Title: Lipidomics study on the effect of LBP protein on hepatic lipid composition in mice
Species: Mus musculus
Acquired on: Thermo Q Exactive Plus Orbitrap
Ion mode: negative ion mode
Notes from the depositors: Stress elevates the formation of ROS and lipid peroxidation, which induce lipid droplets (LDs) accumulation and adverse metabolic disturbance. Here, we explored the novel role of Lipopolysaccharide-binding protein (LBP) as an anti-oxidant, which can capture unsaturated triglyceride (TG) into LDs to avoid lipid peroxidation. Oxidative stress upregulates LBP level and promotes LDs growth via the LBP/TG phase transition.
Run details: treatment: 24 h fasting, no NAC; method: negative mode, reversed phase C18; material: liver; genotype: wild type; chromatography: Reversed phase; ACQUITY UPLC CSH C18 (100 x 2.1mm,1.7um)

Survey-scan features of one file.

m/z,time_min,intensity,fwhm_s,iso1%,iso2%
381.116,1.06,1.1e5,4,-,-
261.979,1.06,1.1e5,20,-,-
416.883,1.06,1.0e5,8,-,-
360.214,1.06,1.0e5,7,-,-
380.157,1.06,9.8e4,7,-,-
373.260,1.06,9.4e4,10,-,-
307.141,1.06,9.4e4,7,-,-
532.298,1.06,9.1e4,9,-,-
631.347,1.06,8.7e4,9,-,-
581.367,1.06,8.1e4,5,-,-
738.303,1.06,7.9e4,5,-,-
445.247,1.06,7.7e4,5,-,-
602.251,1.06,7.4e4,13,-,-
281.139,1.06,6.7e4,20,-,-
378.203,1.06,6.4e4,8,-,-
221.118,1.06,6.2e4,32,-,-
218.992,1.06,6.1e4,8,-,-
568.833,1.06,6.0e4,11,-,-
391.213,1.08,5.4e5,9,24,-
242.176,1.08,3.2e5,11,-,-
283.061,1.08,1.9e5,8,-,-
369.228,1.08,1.9e5,11,36,-
257.082,1.08,1.5e5,7,-,-
264.934,1.08,1.4e5,12,-,-
500.845,1.08,1.3e5,11,-,-
271.070,1.08,1.3e5,10,-,-
263.097,1.08,1.3e5,9,-,-
363.159,1.08,1.2e5,7,-,-
313.119,1.08,1.2e5,7,-,-
498.930,1.08,9.9e4,8,-,-
521.312,1.08,9.8e4,8,-,-
715.437,1.08,9.6e4,7,-,-
484.871,1.08,9.2e4,5,-,-
1122.378,1.08,8.6e4,12,-,-
564.203,1.08,8.4e4,7,-,-
480.100,1.08,8.3e4,8,-,-
505.190,1.08,6.9e4,11,-,-
1126.375,1.08,6.7e4,20,-,-
423.275,1.08,6.4e4,11,-,-
511.328,1.08,6.1e4,12,-,-
